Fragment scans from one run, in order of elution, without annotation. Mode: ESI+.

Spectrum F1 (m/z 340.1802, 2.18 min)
84.045 48
86.097 36
110.072 999
111.074 60
116.071 34
120.082 82
123.055 58
129.103 48
130.050 134
134.072 51
136.077 44
141.066 54
147.078 93
155.093 383
158.094 44
168.077 48
176.083 51
180.077 108
186.087 57
220.119 62
221.103 142
227.103 103
244.130 81
248.114 108
249.098 318
250.101 47
253.166 40
260.114 86
266.125 416
267.127 68
287.124 99
288.109 377
289.110 63
305.135 231
306.129 40
323.146 256

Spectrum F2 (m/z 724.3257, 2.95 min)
120.083 196
141.105 65
157.100 194
167.084 205
169.100 85
185.096 396
189.091 123
207.116 109
215.142 87
217.086 389
226.122 98
235.111 198
238.122 65
244.133 188
253.122 323
256.133 104
288.123 244
312.124 106
314.156 191
322.143 105
331.166 89
332.165 178
340.155 94
385.180 77
419.197 136
428.220 519
429.224 126
437.210 999
438.213 234
439.215 67
454.200 87
472.209 89
508.245 192
601.267 118
619.281 97
724.324 230

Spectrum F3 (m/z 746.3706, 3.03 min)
129.106 47
147.117 70
167.085 43
195.081 42
217.139 465
218.142 58
226.160 142
244.133 27
244.172 860
245.134 54
245.174 95
259.081 127
292.135 53
315.173 60
328.140 50
356.134 76
391.241 30
411.211 47
475.210 81
488.297 122
489.300 30
503.206 31
682.370 475
683.372 188
684.377 41
746.371 999

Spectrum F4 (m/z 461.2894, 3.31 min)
98.061 115
101.071 41
110.073 280
120.082 76
126.055 99
129.104 37
132.105 38
155.119 52
157.098 122
166.088 69
167.120 39
169.135 222
178.135 125
183.150 151
195.115 84
197.130 223
198.132 59
201.125 34
203.124 41
205.100 39
211.145 61
212.103 38
213.126 44
215.142 45
217.136 78
223.156 225
229.156 388
230.162 84
245.131 49
251.151 142
263.140 999
264.144 182
348.189 44
360.193 698
361.197 181
362.198 36

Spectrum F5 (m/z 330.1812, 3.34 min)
84.047 190
86.098 202
98.063 163
103.059 114
110.075 559
116.073 508
120.085 794
121.084 156
122.076 126
129.105 115
130.054 153
141.106 421
143.122 694
148.064 207
152.086 243
162.069 151
166.065 305
167.096 215
169.101 255
171.116 405
174.133 137
179.096 153
197.108 249
207.092 147
208.076 303
217.139 999
218.142 303
225.103 997
227.107 131
233.143 176
245.120 543
245.169 113
261.139 234
268.174 147
273.164 114
288.175 119

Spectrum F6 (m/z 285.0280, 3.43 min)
84.084 38
92.053 535
93.054 40
108.048 999
109.050 70
110.074 265
116.075 62
120.084 37
129.108 35
130.021 106
130.070 65
132.018 35
156.016 536
157.022 44
178.139 109
181.112 42
184.080 40
223.161 101

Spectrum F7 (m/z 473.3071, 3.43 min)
86.099 364
102.057 109
110.075 62
116.074 53
118.090 84
120.084 53
127.089 47
129.070 48
129.105 54
132.105 54
136.079 49
147.079 41
155.086 84
169.138 66
170.120 46
171.081 42
173.133 61
183.119 50
183.154 133
185.096 51
185.170 63
197.135 124
215.145 999
216.148 187
225.130 52
226.123 43
226.160 47
229.127 42
229.161 197
230.163 52
231.176 290
235.120 48
243.140 832
244.142 80
263.147 61
360.206 55

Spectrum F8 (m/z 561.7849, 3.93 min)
86.098 42
110.073 80
116.072 36
119.051 71
120.083 129
129.102 64
136.076 999
137.081 111
155.083 82
183.150 100
197.131 40
201.123 39
212.103 35
215.143 50
217.134 515
218.138 109
229.157 115
230.115 142
235.145 425
236.147 63
244.129 63
245.129 107
263.141 169
264.142 87
337.223 69
359.203 54
360.192 61
361.198 81
430.719 105
431.215 58
433.203 35
502.262 85
503.269 37
519.251 42
527.296 130
528.301 47

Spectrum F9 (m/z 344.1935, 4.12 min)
82.058 159
84.084 225
91.059 189
94.068 154
97.051 138
110.075 999
111.081 138
112.093 179
116.073 256
129.107 615
130.071 152
136.082 200
141.105 161
144.086 205
146.066 177
149.113 138
153.067 175
155.078 163
159.098 195
168.083 150
178.142 216
183.065 143
184.081 193
195.125 140
196.121 156
200.136 171
217.143 226
223.165 439
229.106 182
236.147 150
244.176 258
251.161 263
278.691 143
310.167 147
325.120 143
338.157 143

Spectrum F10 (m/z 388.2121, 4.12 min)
110.077 348
120.085 541
126.058 370
149.111 345
171.156 973
177.108 999
184.091 320
194.100 391
205.139 474
226.129 357
262.162 313
264.074 612
273.099 474
275.117 311
283.070 340
297.154 903
300.109 548
305.169 347
311.150 486
318.120 858
320.156 502
320.662 490
334.155 329
342.190 400
346.180 354
346.684 451
347.183 410
359.678 398
360.678 392
361.677 516
362.174 384
365.121 327
368.684 555
369.181 357
370.161 311
384.674 354

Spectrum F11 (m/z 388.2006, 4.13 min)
98.060 386
110.071 524
120.082 793
130.066 340
136.075 504
166.125 344
171.151 999
177.105 524
179.116 359
181.100 318
205.130 562
221.059 490
229.158 424
243.137 427
244.167 405
259.156 354
273.094 361
282.077 647
283.060 422
297.143 504
300.093 393
307.174 407
319.120 320
320.143 880
332.181 434
336.661 320
345.669 521
346.676 407
350.089 451
359.670 475
361.661 638
362.165 800
368.106 364
368.671 815
375.661 490
386.175 429

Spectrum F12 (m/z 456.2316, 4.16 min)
84.081 40
91.055 40
110.071 209
115.088 39
116.069 39
119.049 57
120.055 38
120.080 133
129.103 46
130.066 64
136.076 999
137.079 39
155.079 56
157.085 40
169.095 40
183.147 68
184.077 60
195.073 49
215.140 37
217.131 69
223.157 72
229.096 57
229.152 166
235.143 281
236.148 48
255.172 38
268.109 39
286.175 50
292.127 92
311.153 37
342.131 40
362.173 44
383.223 81
393.180 42
405.207 89
439.193 203

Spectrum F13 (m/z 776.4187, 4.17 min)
119.081 55
120.081 58
148.060 67
169.133 45
197.127 136
209.090 45
217.132 44
229.155 49
230.113 219
245.113 999
246.114 137
296.195 176
298.172 42
331.159 106
342.178 113
355.159 61
395.261 75
397.242 55
427.269 50
430.225 46
455.261 102
456.265 38
472.288 56
486.266 46
496.308 57
527.277 37
583.319 279
584.321 92
608.334 53
626.344 92
627.352 47
682.385 42
707.404 96
708.401 55
725.416 166
726.416 73

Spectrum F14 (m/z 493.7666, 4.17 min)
116.070 642
120.080 179
127.086 194
129.101 171
136.076 852
137.079 102
138.127 99
155.081 999
169.131 104
171.149 117
172.109 96
183.149 468
197.126 104
211.145 125
212.103 99
213.122 89
217.133 673
218.135 130
226.153 76
229.153 321
235.144 327
240.168 100
245.127 553
246.130 102
252.131 218
263.136 214
268.166 103
302.147 87
337.220 380
338.225 105
342.177 108
365.215 246
399.200 225
434.261 78
480.277 80
484.288 114

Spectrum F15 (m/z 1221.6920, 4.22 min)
167.118 90
169.137 81
197.129 162
204.088 64
229.156 107
230.117 63
294.177 55
296.198 242
314.183 53
326.208 55
342.180 79
344.185 54
367.270 88
393.251 61
395.269 90
455.268 216
456.271 65
492.319 59
493.321 71
583.325 355
584.324 182
682.395 95
736.439 63
781.464 86
827.432 999
828.435 550
829.438 102
849.529 140
850.535 64
926.503 107
927.515 93
977.584 280
978.585 126
979.585 83
1025.561 86
1221.690 900

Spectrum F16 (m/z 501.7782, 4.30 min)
86.096 117
110.069 52
120.079 216
127.086 130
129.102 54
136.074 586
137.076 62
155.080 448
156.081 58
183.146 148
185.162 588
186.167 71
211.140 67
213.157 303
217.131 481
218.134 111
229.152 999
230.154 113
233.126 134
235.140 53
245.124 415
246.129 57
252.132 69
261.119 156
268.162 51
286.172 308
287.177 101
302.144 105
342.176 58
358.205 98
376.214 59
383.222 321
384.225 52
399.196 122
408.184 61
473.262 53

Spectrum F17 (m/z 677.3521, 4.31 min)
110.071 88
116.069 119
120.079 183
127.085 269
155.080 560
183.146 999
184.150 238
185.104 154
211.141 933
212.116 375
212.143 126
213.119 91
217.130 125
223.084 90
229.114 100
229.151 480
230.109 125
244.128 142
245.126 195
279.164 179
284.136 264
302.145 168
325.137 116
325.197 345
326.201 346
327.201 97
344.179 93
353.189 501
354.197 136
371.199 113
376.216 599
377.220 162
399.197 161
523.283 87
583.317 91
677.351 126

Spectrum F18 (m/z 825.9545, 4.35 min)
169.133 117
183.112 61
195.112 64
197.128 199
199.107 257
227.102 355
229.118 132
230.112 252
244.129 86
245.125 86
247.125 81
296.195 261
298.174 78
331.158 165
342.178 126
344.179 999
345.183 165
395.262 107
397.240 108
430.228 70
454.224 102
455.261 169
472.235 60
472.287 73
496.310 84
527.277 64
555.322 101
583.321 364
584.321 184
608.335 89
626.346 140
627.349 67
707.401 164
708.402 111
725.415 269
726.419 131

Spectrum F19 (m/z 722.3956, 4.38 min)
120.080 294
129.103 188
147.071 197
169.133 346
171.113 426
173.126 182
181.096 202
183.114 266
183.150 342
197.129 513
199.109 999
209.093 190
211.141 213
213.088 187
213.127 245
215.138 360
226.120 289
227.105 482
229.119 243
229.154 895
230.113 246
244.131 340
245.124 378
280.165 261
296.194 276
298.177 727
308.195 197
342.186 249
344.181 368
369.245 198
379.235 215
395.226 194
397.245 763
428.213 321
496.312 343
583.314 253

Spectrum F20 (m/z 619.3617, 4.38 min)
86.097 257
120.080 617
132.101 260
136.076 328
155.090 229
171.149 353
183.149 391
185.164 240
195.113 349
199.107 387
211.144 254
213.157 310
215.141 275
217.134 688
226.122 230
227.103 999
229.152 300
230.113 231
231.172 223
232.062 249
244.128 677
245.127 664
246.122 241
278.150 257
341.182 585
342.180 634
344.181 369
357.108 489
358.212 356
427.270 235
455.263 518
457.264 381
472.289 410
555.329 269
583.323 956
584.324 419

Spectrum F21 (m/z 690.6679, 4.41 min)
110.071 232
116.069 276
120.080 431
169.132 533
173.127 220
183.148 329
195.111 359
211.143 319
212.139 215
216.097 203
217.080 297
226.116 616
229.151 406
235.118 205
244.126 248
245.127 242
263.135 267
269.104 291
278.146 365
296.155 330
323.170 206
331.158 788
360.186 261
363.170 203
380.165 275
380.666 295
395.223 250
397.160 303
428.208 999
429.209 278
485.236 238
526.258 254
573.300 248
624.301 229
631.264 220
682.852 255

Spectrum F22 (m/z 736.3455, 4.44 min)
116.068 139
120.078 185
129.100 132
154.121 145
155.077 134
169.132 276
183.146 242
199.104 133
200.133 147
201.114 132
211.140 138
213.082 155
215.135 153
229.150 472
230.109 129
244.127 406
245.116 223
246.123 145
296.159 147
323.168 147
331.155 129
341.172 146
344.177 185
381.207 206
409.196 289
428.204 152
479.729 196
532.241 150
536.269 199
583.313 129
600.295 259
600.795 190
614.805 163
623.303 147
672.344 159
736.343 999

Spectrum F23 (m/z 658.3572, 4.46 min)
110.068 100
120.077 254
126.052 123
155.077 119
169.128 204
183.144 280
195.106 210
197.124 202
199.101 152
209.088 103
211.138 133
213.089 110
215.132 100
217.129 195
227.098 220
229.148 222
230.105 172
244.122 261
245.107 999
246.110 177
296.187 162
308.191 98
341.175 167
342.170 301
343.172 97
344.171 215
358.202 117
409.237 121
427.259 125
455.251 226
456.259 101
472.277 131
486.253 123
555.309 111
583.306 243
584.306 174

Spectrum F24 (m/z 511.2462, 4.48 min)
130.064 140
227.115 999
228.116 166
229.150 130
255.109 914
256.111 172
283.102 252
284.107 34

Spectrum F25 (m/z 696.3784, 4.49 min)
120.079 249
126.052 129
155.116 98
167.116 91
169.131 84
181.094 83
183.110 104
183.148 81
195.111 144
197.125 108
200.136 514
201.120 77
217.129 117
226.115 141
228.130 116
229.151 71
244.124 77
245.110 999
246.112 86
278.146 125
296.156 111
308.191 79
314.131 91
323.165 107
331.155 226
342.175 275
355.157 87
395.226 108
409.237 76
427.262 114
428.205 429
429.205 93
455.255 188
472.282 110
583.315 277
638.337 185

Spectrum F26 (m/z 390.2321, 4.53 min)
84.080 32
105.068 42
110.070 115
118.065 42
120.079 256
129.069 42
129.099 36
130.065 110
132.080 642
133.083 82
134.091 41
142.075 36
143.085 48
145.103 45
155.091 38
159.101 41
160.073 37
171.115 46
174.128 41
188.141 999
189.145 116
216.131 32
217.167 46
231.148 149
235.120 36
245.161 201
246.164 48
260.152 31
273.154 77
277.151 433
278.149 66
331.663 62
332.169 60
390.227 35

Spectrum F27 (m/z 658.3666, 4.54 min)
110.070 180
116.068 119
120.078 420
129.099 118
147.074 293
169.132 143
177.101 131
183.146 226
195.110 278
197.124 186
211.140 248
217.130 270
226.116 188
227.101 112
229.151 220
244.126 432
245.113 999
246.117 184
278.148 222
294.178 125
326.203 116
327.213 104
341.176 401
342.177 502
369.168 107
375.239 104
391.224 117
411.251 119
427.265 184
455.259 176
456.262 112
472.289 125
583.311 179
584.314 108
623.794 110
638.347 176

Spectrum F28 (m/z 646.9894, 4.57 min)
101.072 234
110.070 512
120.080 511
129.100 241
155.091 367
183.148 246
195.112 451
198.123 205
212.142 238
216.097 334
217.131 226
226.116 502
229.152 270
235.116 406
244.127 330
249.098 252
259.127 203
266.122 566
267.125 245
278.147 423
296.161 317
314.132 269
323.168 392
331.157 593
363.173 687
367.232 202
419.713 385
420.216 253
428.209 999
429.209 370
500.230 200
558.285 295
573.311 230
616.824 196
617.324 220
628.287 196

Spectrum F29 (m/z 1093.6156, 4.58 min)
199.108 94
200.140 33
227.103 243
228.105 37
228.131 34
229.119 78
247.128 45
326.171 38
342.182 79
344.181 999
345.184 219
454.227 49
455.261 50
472.236 66
472.286 45
583.322 222
584.322 70
638.347 54
865.473 60
926.494 346
927.497 189
928.498 58
929.503 34
1025.561 34
1032.610 54
1033.609 48

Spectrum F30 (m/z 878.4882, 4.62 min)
173.129 151
197.130 110
198.133 88
199.108 312
211.148 121
212.104 131
226.119 226
227.105 386
229.119 131
229.160 113
230.117 110
244.132 85
245.116 106
296.197 110
298.176 100
312.168 83
326.170 81
326.209 84
340.163 430
344.183 999
345.189 133
391.238 111
425.251 161
453.248 326
455.263 93
474.748 130
522.269 95
583.323 247
584.327 119
585.320 87
635.352 154
636.340 163
638.346 131
653.359 203
654.367 90
671.876 89

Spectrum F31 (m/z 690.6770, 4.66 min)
101.072 203
104.052 141
110.072 129
120.081 459
167.118 133
181.096 133
183.150 273
195.114 326
198.125 136
199.107 133
211.145 229
212.142 138
226.120 403
235.120 328
245.127 123
250.118 303
251.122 160
269.108 359
278.150 299
296.161 217
314.136 136
323.172 242
331.161 522
363.191 165
367.234 145
380.172 184
380.673 134
395.228 226
397.165 281
428.214 999
429.217 218
455.264 157
485.240 219
673.340 150
674.348 132
682.854 123

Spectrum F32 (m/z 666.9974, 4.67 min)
110.072 154
116.071 123
120.082 115
147.077 148
183.150 181
195.115 157
199.107 106
201.125 108
209.093 110
213.086 269
226.120 106
229.153 246
235.122 146
243.135 109
244.131 999
245.129 118
252.135 119
266.125 126
278.150 140
284.125 100
285.105 150
296.162 137
326.197 113
341.181 872
342.186 249
356.218 106
363.174 116
388.171 142
395.224 135
413.165 127
414.152 111
427.220 155
428.187 100
455.219 195
568.293 118
639.371 100

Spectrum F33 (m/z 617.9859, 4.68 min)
101.073 163
110.073 525
116.071 289
120.080 248
129.105 178
130.103 175
136.075 171
147.079 255
169.137 163
183.151 323
207.124 208
211.145 228
215.141 192
227.103 286
229.155 175
235.117 182
244.130 999
245.130 310
249.094 177
259.133 234
266.131 331
278.146 320
280.168 194
296.161 225
298.177 169
332.134 165
341.185 887
342.184 288
363.179 312
405.730 167
412.227 170
419.726 208
498.272 198
558.293 177
567.298 167
573.307 220

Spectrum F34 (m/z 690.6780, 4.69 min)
104.054 148
110.071 172
120.081 309
126.055 137
183.151 231
195.114 397
198.126 127
211.146 231
212.141 216
217.085 139
226.120 345
234.110 177
235.119 260
245.125 151
252.082 142
269.108 433
278.150 288
296.164 255
314.134 128
323.170 292
331.160 487
332.166 221
363.180 144
367.232 177
380.171 259
395.230 181
397.165 300
428.214 999
429.216 341
485.240 188
485.740 140
573.316 135
631.282 133
632.817 132
673.340 210
682.349 141

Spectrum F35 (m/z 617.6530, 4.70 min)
86.094 201
110.072 724
120.081 343
147.076 367
155.094 196
167.119 213
183.151 470
197.130 181
199.110 188
201.122 233
211.141 190
229.155 422
235.120 404
244.129 999
266.125 604
278.151 486
296.160 485
301.153 188
308.162 235
335.186 183
341.182 816
342.184 281
343.183 168
360.151 174
363.176 354
367.234 197
377.211 172
395.229 224
405.721 178
419.721 189
429.217 225
455.260 171
468.244 267
526.267 247
567.794 249
573.303 266

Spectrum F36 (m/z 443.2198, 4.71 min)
102.059 201
110.071 999
116.072 413
120.083 292
127.085 245
129.102 382
130.068 197
130.084 296
136.075 273
139.088 249
146.061 273
147.075 212
155.089 255
156.083 323
157.064 206
168.111 292
171.093 255
182.083 220
183.088 230
197.130 327
211.149 230
217.136 204
229.153 247
244.131 280
248.144 197
249.159 226
254.107 224
268.125 195
274.153 358
293.120 275
301.093 236
320.172 199
371.695 267
395.200 280
396.219 206
423.187 199

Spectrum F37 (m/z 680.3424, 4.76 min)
116.073 137
120.082 130
136.076 119
155.099 111
182.083 108
183.151 297
205.121 158
211.145 460
212.146 96
215.142 104
217.123 145
229.155 245
230.158 100
235.125 111
244.129 222
245.131 151
260.064 172
278.146 161
295.181 106
308.149 112
309.131 123
323.178 143
326.208 142
327.145 999
328.148 183
336.135 99
355.141 201
356.141 112
363.170 177
399.149 100
410.212 111
419.714 106
526.274 117
527.277 162
558.177 112
558.793 155

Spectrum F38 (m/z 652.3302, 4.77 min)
101.073 243
110.072 514
120.081 387
155.095 272
167.115 181
183.151 207
195.112 319
211.144 159
212.144 206
226.121 467
229.155 199
235.122 403
244.131 212
245.128 177
249.102 168
259.139 325
266.126 446
278.150 344
296.163 280
310.210 276
314.136 364
315.151 348
323.173 281
331.165 524
363.179 484
364.185 238
391.173 304
395.231 219
419.720 245
420.225 191
428.217 999
468.244 173
542.263 326
573.313 233
628.300 203
650.305 157

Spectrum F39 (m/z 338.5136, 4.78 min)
83.063 233
84.082 145
93.047 316
109.076 145
110.072 999
112.083 198
120.082 282
121.080 178
123.058 141
125.071 215
129.103 485
130.086 194
136.074 230
145.970 161
153.091 141
157.062 148
161.107 212
176.122 176
181.137 247
214.055 201
215.084 201
217.136 200
225.125 184
232.074 494
235.117 222
242.053 154
244.141 182
244.171 245
245.132 185
253.090 175
266.161 159
279.160 150
309.131 247
313.108 184
327.147 154
331.114 146

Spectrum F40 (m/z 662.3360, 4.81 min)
110.074 195
120.082 202
129.102 101
130.050 86
147.077 130
156.079 77
167.119 95
181.098 145
183.148 90
195.114 89
199.108 130
227.106 87
235.119 125
241.113 95
244.130 850
245.133 130
249.131 77
252.138 76
266.126 115
268.169 90
269.108 340
270.117 81
278.149 273
296.160 93
341.182 999
342.187 174
351.206 94
363.178 251
367.239 116
380.172 393
380.669 76
395.235 137
397.165 150
485.241 124
485.747 96
526.269 80

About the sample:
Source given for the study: environmental samples
Mass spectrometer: maXis
Preparation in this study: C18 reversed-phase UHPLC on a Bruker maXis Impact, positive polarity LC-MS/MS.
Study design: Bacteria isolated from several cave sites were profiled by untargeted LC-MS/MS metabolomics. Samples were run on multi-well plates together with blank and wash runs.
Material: bacterial isolate
Setting: cave
Data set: Cave Bacteria Metabolic Profiling
